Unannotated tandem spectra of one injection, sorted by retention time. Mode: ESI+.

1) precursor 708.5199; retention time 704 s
<pre>
(495.2666) 100
(708.5123) 84
(663.4512) 83
(551.3228) 73
(664.4565) 52
(496.2679) 46
(439.2099) 38
(706.5126) 24
(705.4344) 17
(440.2053) 14
(172.1202) 13
(667.3826) 13
(705.5870) 13
(553.3404) 12
(665.4592) 12
(255.1817) 12
(607.4022) 12
(276.8045) 11
</pre>

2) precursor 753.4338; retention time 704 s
<pre>
(685.4369) 100
(686.4338) 54
(751.6061) 21
(750.5199) 20
(495.2973) 14
(749.4958) 13
(709.3893) 13
(749.5493) 12
(712.3829) 11
(687.4368) 11
(710.3848) 11
(724.2899) 11
(712.4905) 11
(226.9530) 10
(605.5334) 10
(751.5314) 10
(684.8893) 10
(182.0858) 9
</pre>

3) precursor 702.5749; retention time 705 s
<pre>
(486.3865) 100
(226.9465) 37
(487.3877) 34
(614.5203) 33
(158.9637) 23
(566.8937) 22
(567.8889) 22
(664.3853) 19
(537.3016) 18
(158.8599) 17
(430.9062) 17
(200.1649) 15
(267.1767) 15
(395.2551) 15
(223.1355) 14
(686.4103) 14
(222.1477) 14
(271.9047) 14
</pre>

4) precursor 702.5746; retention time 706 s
<pre>
(430.9105) 100
(486.3894) 71
(226.9518) 62
(664.4131) 51
(488.3972) 45
(614.5073) 44
(699.5307) 43
(700.5250) 41
(204.1392) 29
(366.2365) 27
(498.8867) 27
(352.9040) 26
(305.8660) 25
(151.1523) 24
(508.9825) 24
(486.4771) 24
(558.9212) 23
(615.5049) 23
</pre>

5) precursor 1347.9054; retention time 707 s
<pre>
(685.4347) 100
(686.4373) 51
(687.4401) 8
(688.4363) 7
(684.8510) 7
(640.3741) 7
(417.4113) 5
(362.9418) 5
(899.2528) 5
(436.4076) 5
(1017.3002) 5
(430.9144) 5
(446.1906) 5
(686.5656) 5
(1146.8070) 5
(1212.7465) 5
(685.3458) 5
(690.6130) 5
</pre>

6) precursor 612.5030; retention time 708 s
<pre>
(610.6985) 100
(149.0904) 97
(477.4837) 95
(278.2153) 88
(573.3145) 78
(359.3447) 76
(292.2486) 75
(555.5962) 71
(270.9005) 70
(330.2751) 70
(283.3073) 66
(610.6633) 66
(148.1176) 63
(311.3504) 63
(409.2342) 63
(590.6086) 63
(609.6305) 63
(345.7938) 61
</pre>

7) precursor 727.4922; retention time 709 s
<pre>
(685.5652) 100
(686.5668) 48
(687.5693) 14
(588.6076) 7
</pre>

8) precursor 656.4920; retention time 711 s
<pre>
(588.6185) 100
(589.6185) 36
(590.6224) 17
(610.6055) 10
(653.6720) 8
(312.2918) 4
(570.5988) 4
</pre>

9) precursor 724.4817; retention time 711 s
<pre>
(685.5779) 100
(686.5819) 45
(588.6155) 18
(687.5790) 7
(589.6270) 4
(590.6240) 4
</pre>

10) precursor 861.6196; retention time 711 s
<pre>
(579.4718) 100
(226.9978) 49
(580.4731) 35
(857.8514) 28
(146.1530) 28
(588.6099) 28
(859.8118) 27
(294.9961) 27
(858.8540) 26
(858.8154) 22
(859.7969) 22
(158.9959) 21
(227.9997) 19
(589.6102) 19
(857.9311) 19
(248.2269) 16
(371.3549) 15
(598.5472) 15
</pre>

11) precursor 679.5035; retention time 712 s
<pre>
(481.4312) 100
(591.5616) 70
(495.3750) 60
(480.4362) 45
(496.3680) 32
(590.5580) 27
(482.4355) 25
(483.4371) 24
(677.5807) 23
(394.3550) 17
(663.5872) 15
(439.2841) 15
(664.5864) 14
(592.5638) 14
(613.6162) 14
(676.5732) 13
(677.6585) 13
(551.4409) 12
</pre>

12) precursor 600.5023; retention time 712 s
<pre>
(226.9923) 100
(598.5846) 73
(598.5137) 50
(341.8498) 44
(598.4703) 36
(554.8163) 34
(158.9941) 34
(478.9008) 33
(164.1054) 32
(352.7623) 31
(362.9921) 31
(218.9642) 30
(489.4292) 30
(569.5307) 30
(294.3424) 30
(563.6370) 30
(585.5641) 29
(465.3115) 28
</pre>

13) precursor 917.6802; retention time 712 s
<pre>
(915.8391) 100
(914.8655) 94
(915.7905) 87
(226.9972) 78
(641.4008) 68
(217.1462) 62
(261.1911) 59
(423.7123) 58
(274.2167) 56
(623.5411) 55
(201.0093) 53
(701.5975) 53
(516.0251) 52
(549.5779) 51
(779.2304) 51
(262.1893) 50
(344.2571) 50
(685.5732) 50
</pre>

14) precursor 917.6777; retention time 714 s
<pre>
(914.8245) 100
(579.3648) 81
(913.7741) 69
(215.2073) 68
(915.7863) 67
(913.8994) 60
(523.6911) 59
(912.8006) 59
(609.5027) 57
(225.1150) 56
(331.2394) 56
(78.0380) 55
(790.4608) 53
(430.9861) 52
(255.2527) 51
(271.2133) 50
(118.1436) 49
(248.2828) 49
</pre>

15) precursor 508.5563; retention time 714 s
<pre>
(284.3428) 100
(256.3094) 95
(257.3155) 71
(238.9755) 52
(301.9485) 52
(418.2353) 52
(216.9657) 47
(306.1827) 43
(177.1459) 42
(340.4236) 41
(464.1060) 41
(157.0304) 40
(439.2177) 40
(505.5991) 40
(182.0216) 38
(218.9345) 38
(333.3293) 38
(488.8731) 38
</pre>

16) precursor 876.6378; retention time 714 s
<pre>
(873.7325) 100
(872.7358) 90
(593.3786) 69
(594.3809) 56
(873.8149) 47
(533.3481) 46
(595.3746) 38
(872.8251) 32
(874.7577) 29
(217.1417) 25
(534.3589) 24
(871.7474) 24
(536.3557) 18
(592.3828) 17
(624.9254) 17
(422.2829) 16
(535.3596) 16
(430.2468) 15
</pre>

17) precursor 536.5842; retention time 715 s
<pre>
(534.5858) 100
(284.3462) 44
(534.6593) 30
(285.3423) 29
(386.7643) 27
(253.2477) 25
(186.2164) 24
(445.4538) 24
(533.4927) 24
(533.9350) 23
(184.1687) 22
(159.1380) 22
(221.1791) 22
(307.1875) 22
(100.0917) 22
(170.1361) 21
(215.2167) 21
(299.2435) 21
</pre>

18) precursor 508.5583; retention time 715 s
<pre>
(256.3077) 100
(284.3468) 53
(506.6556) 38
(371.2221) 29
(308.2384) 28
(506.4123) 26
(203.2411) 24
(285.1592) 24
(450.4875) 24
(109.1284) 23
(299.3644) 23
(391.0938) 23
(477.9518) 23
(504.6089) 21
(175.9854) 21
(249.1939) 21
(318.8500) 21
(309.3016) 20
</pre>

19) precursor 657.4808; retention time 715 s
<pre>
(588.6008) 100
(589.6078) 20
(147.1159) 14
(373.3777) 13
(629.5831) 13
(655.6130) 13
(308.3521) 12
(448.2513) 12
(122.0802) 12
(363.3539) 11
(402.3246) 11
(611.5898) 11
(261.1575) 11
(524.9338) 11
(589.6885) 11
(347.3451) 11
(586.4273) 10
(243.9962) 10
</pre>

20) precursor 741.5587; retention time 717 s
<pre>
(739.7013) 100
(588.6014) 64
(589.6069) 60
(738.6675) 59
(494.5277) 56
(737.6801) 56
(633.1734) 52
(665.5505) 52
(722.1296) 52
(186.1646) 50
(459.4047) 50
(336.2981) 50
(738.7403) 47
(195.1509) 45
(493.5193) 44
(528.5421) 44
(629.6324) 44
(695.6677) 44
</pre>

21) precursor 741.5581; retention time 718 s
<pre>
(739.7094) 100
(588.5921) 75
(223.8512) 64
(507.5326) 58
(234.1455) 57
(237.2614) 57
(493.5158) 57
(589.6059) 56
(656.6898) 55
(209.2292) 53
(631.8674) 53
(736.5033) 53
(95.1015) 49
(485.2592) 49
(739.1362) 48
(405.9175) 47
(588.8282) 47
(605.5110) 46
</pre>

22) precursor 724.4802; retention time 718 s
<pre>
(685.5572) 100
(588.6031) 64
(686.5633) 55
(589.6041) 25
(687.5724) 11
(721.6442) 10
(590.6045) 9
(579.4733) 7
(721.5966) 7
(443.4013) 6
(721.7030) 6
(158.9914) 6
(705.6331) 5
(392.2242) 5
(699.9407) 5
(591.6426) 5
(721.8414) 5
(136.0438) 5
</pre>

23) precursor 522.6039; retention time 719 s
<pre>
(270.3140) 100
(520.5851) 81
(464.5150) 78
(463.8504) 72
(453.7178) 69
(287.7204) 64
(504.7842) 62
(519.3343) 62
(199.1726) 59
(305.1773) 58
(312.3111) 58
(404.6530) 58
(268.3106) 56
(475.3481) 55
(354.3824) 54
(336.3241) 52
(427.4077) 51
(438.4931) 49
</pre>

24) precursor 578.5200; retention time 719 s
<pre>
(576.4921) 100
(575.4925) 80
(576.3774) 68
(305.1843) 59
(284.2806) 56
(372.1601) 53
(443.6593) 52
(323.2074) 50
(223.2060) 48
(271.0855) 48
(441.9757) 48
(256.2759) 47
(576.8865) 47
(95.0995) 46
(254.2885) 44
(384.2392) 44
(438.7391) 43
(506.5430) 43
</pre>

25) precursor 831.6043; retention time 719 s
<pre>
(829.6121) 100
(828.5575) 33
(579.3526) 26
(828.6373) 24
(124.0747) 23
(277.1781) 21
(695.5015) 21
(551.1755) 21
(147.0864) 20
(234.7606) 20
(596.4376) 20
(576.5424) 20
(717.8217) 20
(123.0946) 19
(244.1595) 19
(399.1988) 19
(475.7908) 19
(614.4484) 19
</pre>

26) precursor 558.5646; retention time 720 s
<pre>
(556.5240) 100
(558.5577) 61
(538.5115) 27
(264.2590) 25
(520.5040) 20
(282.2831) 18
(555.8449) 18
(298.2704) 17
(265.2777) 17
(252.2658) 13
(256.2655) 13
(555.4424) 12
(265.2536) 11
(556.6981) 11
(539.5181) 11
(354.6822) 10
(276.1751) 10
(189.1648) 9
</pre>

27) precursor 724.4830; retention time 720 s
<pre>
(685.4322) 100
(686.4436) 62
(588.4999) 39
(589.4976) 16
(721.5565) 12
(226.9562) 9
(687.4355) 8
(674.3657) 7
(721.4969) 7
(447.2886) 6
(705.4882) 6
(189.1703) 6
(433.3489) 6
(513.4375) 6
(227.9557) 5
(393.4025) 5
(707.4825) 5
(529.4157) 5
</pre>

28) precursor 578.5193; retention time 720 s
<pre>
(280.2585) 100
(294.3199) 86
(131.0875) 84
(576.4938) 78
(262.2461) 75
(576.2067) 70
(180.1805) 68
(264.2615) 68
(484.4942) 68
(291.2855) 67
(384.3672) 67
(295.1706) 66
(94.0658) 64
(212.0961) 64
(496.2124) 64
(442.2845) 63
(110.1040) 62
(524.1661) 62
</pre>

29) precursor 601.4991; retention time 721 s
<pre>
(359.2621) 100
(226.9477) 41
(558.5742) 40
(598.3958) 33
(360.2656) 32
(373.2819) 31
(599.5033) 28
(599.4006) 28
(54.0601) 27
(540.3138) 27
(137.0627) 23
(289.2105) 23
(277.1345) 23
(446.8374) 22
(492.7074) 22
(571.5916) 21
(583.3854) 21
(320.2278) 20
</pre>

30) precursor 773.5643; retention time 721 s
<pre>
(491.2967) 100
(492.3066) 75
(566.8907) 52
(226.9501) 48
(430.9120) 48
(682.5497) 38
(158.9578) 38
(494.5532) 36
(770.5364) 36
(341.2063) 33
(634.9009) 29
(499.9478) 29
(728.4778) 25
(769.6065) 25
(580.5239) 25
(186.1301) 24
(243.1060) 24
(498.8944) 24
</pre>

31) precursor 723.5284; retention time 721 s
<pre>
(685.4326) 100
(686.4323) 48
(721.5563) 14
(588.4844) 12
(589.5050) 9
(328.0821) 9
(555.4767) 8
(721.4736) 8
(706.5078) 8
(707.4990) 7
(508.3599) 7
(226.9767) 6
(687.4442) 6
(327.1167) 6
(647.9244) 6
(572.1627) 6
(705.4941) 6
(345.2510) 5
</pre>

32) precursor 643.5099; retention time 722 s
<pre>
(389.2787) 100
(641.4742) 57
(578.5117) 49
(579.5148) 47
(390.2815) 24
(576.4936) 24
(625.4893) 21
(371.2662) 21
(387.3004) 19
(371.1494) 17
(577.4993) 17
(641.3792) 16
(362.9229) 13
(373.2814) 13
(301.2163) 13
(626.4669) 12
(109.0875) 12
(388.2953) 12
</pre>

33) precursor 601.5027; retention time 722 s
<pre>
(359.2663) 100
(598.4575) 30
(598.3912) 28
(226.9537) 22
(599.4586) 20
(318.6669) 19
(139.0389) 19
(360.2780) 19
(196.9878) 18
(597.4587) 18
(411.2049) 17
(409.7090) 17
(430.9108) 17
(534.4845) 17
(535.4999) 16
(561.4037) 15
(172.1197) 15
(217.7567) 15
</pre>

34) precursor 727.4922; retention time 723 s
<pre>
(727.4827) 100
(685.4337) 40
(641.5588) 29
(686.4404) 20
(642.5647) 14
(513.4349) 12
(687.4451) 6
(514.4441) 5
(723.5208) 5
(447.2738) 5
(210.1831) 4
(724.5170) 3
(360.2859) 3
(456.4108) 3
(725.5505) 3
(588.4963) 3
(643.5601) 2
(448.2753) 2
</pre>

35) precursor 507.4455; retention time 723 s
<pre>
(504.4714) 100
(505.4135) 84
(504.5130) 81
(348.1794) 76
(439.1661) 76
(311.2850) 73
(505.3284) 73
(504.3144) 71
(285.3096) 70
(459.5528) 70
(505.5120) 70
(406.4808) 67
(407.1391) 67
(439.1324) 66
(181.8330) 64
(239.2000) 64
(256.2675) 64
(282.2706) 64
</pre>

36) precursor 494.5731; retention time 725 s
<pre>
(242.2794) 100
(211.1855) 81
(270.3181) 74
(210.1853) 62
(243.2885) 58
(480.1599) 55
(226.9518) 53
(422.1620) 47
(368.8736) 46
(375.6587) 46
(485.3723) 44
(133.8619) 43
(492.8902) 43
(492.5295) 42
(492.5642) 42
(354.8589) 41
(491.2479) 40
(387.1437) 39
</pre>

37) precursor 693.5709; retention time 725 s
<pre>
(693.5629) 100
(691.4550) 19
(558.4798) 16
(691.5123) 14
(691.6040) 12
(626.5203) 12
(259.1068) 11
(602.5148) 10
(300.2297) 9
(548.2133) 9
(684.0450) 9
(186.1199) 8
(689.5149) 8
(420.8912) 8
(556.9008) 8
(195.1015) 8
(381.3893) 8
(485.3416) 8
</pre>

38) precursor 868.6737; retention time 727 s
<pre>
(593.2756) 100
(405.2630) 49
(868.6655) 46
(592.2659) 43
(533.2559) 39
(594.2844) 30
(406.2726) 22
(534.2584) 12
(595.2751) 9
(865.6335) 8
(866.6575) 8
(362.9322) 7
(866.5886) 7
(865.5673) 6
(535.2437) 6
(697.1055) 6
(407.2665) 5
(864.5624) 5
</pre>

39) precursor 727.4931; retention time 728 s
<pre>
(685.5687) 100
(641.6865) 59
(686.5718) 50
(513.5389) 23
(642.6912) 22
(360.3549) 19
(447.3588) 18
(687.5816) 17
(725.6678) 13
(588.6118) 11
(118.1480) 10
(725.7217) 9
(514.5439) 9
(643.6888) 8
(569.7518) 8
(727.4885) 8
(724.6629) 7
(514.6133) 7
</pre>

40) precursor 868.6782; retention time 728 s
<pre>
(593.3928) 100
(592.3873) 59
(533.3615) 52
(594.3961) 49
(405.3429) 22
(534.3661) 22
(226.9943) 15
(406.3424) 14
(321.2236) 11
(595.4135) 10
(865.8251) 10
(291.2449) 8
(158.9936) 7
(866.7665) 6
(92.9739) 6
(161.1435) 6
(319.2740) 6
(614.5900) 6
</pre>

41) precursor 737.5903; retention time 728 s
<pre>
(733.6660) 100
(441.4348) 99
(455.4089) 98
(735.6491) 97
(667.7036) 81
(158.9940) 77
(735.7185) 73
(430.9936) 69
(734.6522) 69
(442.4328) 67
(456.4376) 61
(735.7748) 58
(602.6326) 57
(493.5263) 56
(494.6606) 54
(730.5626) 54
(421.3172) 53
(735.6274) 53
</pre>

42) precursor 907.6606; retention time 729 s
<pre>
(226.9958) 100
(903.7475) 75
(702.9950) 71
(283.3245) 70
(581.3279) 66
(904.8375) 56
(520.3521) 51
(904.7382) 51
(631.3771) 50
(903.8177) 49
(158.9924) 49
(905.7588) 45
(771.0036) 43
(555.3510) 41
(625.3804) 41
(362.9864) 38
(905.8592) 37
(556.3531) 36
</pre>

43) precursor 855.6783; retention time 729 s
<pre>
(853.8167) 100
(291.2459) 19
(585.5640) 15
(146.1495) 14
(853.6857) 14
(599.5382) 14
(147.1527) 13
(587.5869) 13
(158.9931) 13
(405.3354) 13
(586.5595) 13
(226.9924) 12
(148.1399) 11
(597.5269) 11
(135.1485) 10
(125.1256) 9
(820.3074) 9
(838.2418) 9
</pre>

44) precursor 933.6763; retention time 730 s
<pre>
(933.6645) 100
(226.9487) 8
(931.6530) 6
(931.6766) 5
(648.4276) 4
(655.2089) 4
(929.6963) 4
(201.1408) 4
(930.6443) 4
(843.6334) 4
(498.9126) 4
(118.1333) 4
(575.3484) 4
(132.9928) 3
(226.9113) 3
(388.8547) 3
(742.9553) 3
(310.9761) 3
</pre>

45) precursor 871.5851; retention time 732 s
<pre>
(593.3915) 100
(533.3564) 61
(592.3810) 56
(594.3965) 40
(534.3576) 27
(595.3950) 17
(535.3561) 11
(226.9956) 9
(596.4048) 9
(869.8334) 8
(869.7707) 7
(868.7993) 6
(549.5420) 5
(868.8224) 5
(229.2103) 5
(405.3370) 5
(571.6098) 4
(869.7304) 4
</pre>

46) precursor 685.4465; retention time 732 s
<pre>
(681.6974) 100
(682.6792) 96
(616.6086) 89
(683.5524) 89
(403.3192) 86
(283.9976) 85
(614.6354) 84
(683.6322) 78
(472.4819) 75
(383.3242) 74
(193.1511) 71
(683.7203) 70
(399.2533) 67
(586.7124) 67
(419.4962) 66
(561.7687) 66
(621.6086) 64
(404.3221) 63
</pre>

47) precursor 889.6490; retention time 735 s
<pre>
(887.9606) 100
(609.5435) 48
(539.4866) 38
(592.5317) 32
(591.5226) 31
(610.5493) 26
(608.5345) 24
(549.4964) 19
(886.9536) 19
(559.4877) 15
(752.8686) 14
(227.0536) 14
(885.9442) 14
(537.4832) 12
(532.4813) 12
(503.4756) 12
(560.4749) 11
(593.5190) 11
</pre>

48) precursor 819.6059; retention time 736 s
<pre>
(817.7817) 100
(118.1547) 90
(816.8383) 69
(817.8708) 57
(283.3414) 50
(753.7433) 50
(815.7320) 48
(284.3398) 47
(751.7179) 46
(749.7510) 43
(603.6382) 38
(159.0034) 37
(305.2431) 37
(405.1632) 37
(483.5006) 37
(780.9830) 36
(264.1842) 35
(702.8625) 35
</pre>

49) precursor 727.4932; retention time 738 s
<pre>
(685.5688) 100
(641.6819) 67
(686.5698) 54
(513.5360) 40
(642.6880) 38
(643.6823) 19
(687.5724) 16
(514.5396) 13
(725.5844) 10
(451.4339) 9
(360.3595) 7
(589.6186) 7
(725.6796) 7
(588.6130) 7
(147.1341) 7
(724.6431) 7
(707.6381) 6
(685.6970) 6
</pre>

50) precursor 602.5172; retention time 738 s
<pre>
(345.3165) 100
(373.3520) 89
(374.3568) 40
(600.6132) 26
(226.9974) 24
(346.3285) 21
(571.3459) 15
(317.2807) 14
(145.1346) 13
(329.3152) 12
(331.3011) 12
(366.3834) 12
(600.9846) 12
(158.9932) 12
(371.2953) 12
(372.9271) 12
(515.4958) 12
(557.5524) 12
</pre>

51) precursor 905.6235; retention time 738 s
<pre>
(226.9950) 100
(903.7458) 57
(903.8298) 54
(631.3638) 42
(357.2740) 33
(556.3488) 32
(226.1610) 32
(661.4061) 31
(602.6122) 31
(328.1964) 30
(495.6751) 30
(443.2502) 29
(611.5507) 29
(703.0056) 28
(575.3680) 27
(294.9922) 26
(566.9868) 26
(606.4099) 25
</pre>

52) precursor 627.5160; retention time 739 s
<pre>
(345.3161) 100
(374.3601) 84
(373.3552) 71
(346.3147) 34
(624.7459) 29
(399.3763) 27
(624.6337) 24
(501.4240) 22
(625.7333) 22
(542.5614) 22
(581.3928) 22
(562.5385) 20
(261.0397) 19
(317.2790) 19
(277.0814) 18
(456.4914) 18
(98.8812) 18
(348.7876) 18
</pre>

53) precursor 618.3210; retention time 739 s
<pre>
(315.1170) 100
(577.3957) 62
(333.1307) 60
(317.1155) 50
(521.3207) 47
(579.3932) 27
(335.1287) 27
(523.3209) 22
(615.6349) 21
(316.1184) 19
(334.1366) 16
(615.6920) 16
(578.3990) 16
(522.3248) 12
(614.6224) 11
(300.0842) 10
(293.8504) 9
(616.6475) 8
</pre>

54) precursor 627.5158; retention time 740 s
<pre>
(373.3521) 100
(399.3685) 73
(374.3540) 36
(345.3171) 32
(400.3724) 21
(624.7386) 19
(387.3627) 17
(625.4191) 17
(373.3052) 13
(624.6412) 13
(340.3480) 13
(374.0285) 12
(541.9247) 11
(346.3217) 11
(375.3693) 11
(587.6032) 11
(608.9061) 11
(312.3621) 11
</pre>

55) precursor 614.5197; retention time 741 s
<pre>
(333.1283) 100
(521.3165) 60
(577.3963) 53
(612.6249) 41
(315.1151) 30
(226.9923) 23
(197.7878) 22
(401.9979) 21
(146.1449) 21
(337.2962) 20
(164.0951) 20
(521.4110) 19
(191.1763) 19
(212.1678) 19
(290.1490) 19
(310.1743) 19
(495.8799) 19
(140.9890) 19
</pre>

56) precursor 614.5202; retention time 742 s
<pre>
(577.5576) 100
(612.7789) 94
(612.7177) 84
(315.2022) 72
(612.8724) 65
(611.7513) 64
(514.4854) 53
(333.2188) 52
(578.5241) 52
(345.1666) 51
(296.2695) 50
(578.4571) 50
(298.2532) 48
(521.4633) 48
(106.9969) 46
(584.6594) 46
(99.0991) 44
(202.1897) 44
</pre>

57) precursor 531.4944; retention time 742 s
<pre>
(227.0534) 100
(528.7916) 84
(159.0362) 51
(529.5930) 48
(509.8992) 45
(228.0733) 36
(359.9485) 36
(237.2488) 35
(329.4071) 34
(441.1873) 34
(194.2030) 31
(292.8802) 31
(393.3623) 31
(529.7818) 31
(165.1985) 29
(214.1363) 29
(396.1863) 28
(496.2592) 27
</pre>

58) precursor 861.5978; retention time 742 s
<pre>
(857.9865) 100
(522.8452) 78
(159.0389) 70
(859.1312) 67
(858.0772) 66
(727.8168) 62
(857.9354) 62
(860.0585) 58
(859.0557) 55
(627.7039) 54
(587.7018) 51
(146.1835) 48
(860.0014) 47
(544.7081) 45
(731.1122) 43
(858.0325) 43
(161.1731) 42
(289.3005) 42
</pre>

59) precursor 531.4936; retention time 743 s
<pre>
(228.0545) 100
(123.1415) 94
(528.7412) 90
(478.3152) 77
(108.0209) 74
(227.0533) 71
(529.5486) 71
(83.9802) 63
(260.3211) 63
(449.9283) 62
(209.2048) 60
(491.8625) 60
(529.8051) 60
(510.0445) 58
(396.4608) 56
(458.2254) 55
(513.8820) 55
(467.3940) 54
</pre>

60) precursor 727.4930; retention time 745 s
<pre>
(685.6947) 100
(686.6960) 91
(687.7071) 46
(641.8047) 43
(525.0309) 21
(642.7838) 19
(658.7744) 18
(641.6148) 16
(592.7678) 15
(441.4733) 15
(593.7537) 15
(514.6214) 13
(291.9673) 13
(674.6262) 13
(716.0833) 12
(244.0403) 12
(379.3936) 12
(429.4688) 12
</pre>

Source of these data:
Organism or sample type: Cyanobacteria
Acquired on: maXis
Run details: method: maXis instrument
Study: Cyanobacterial collection Plate31
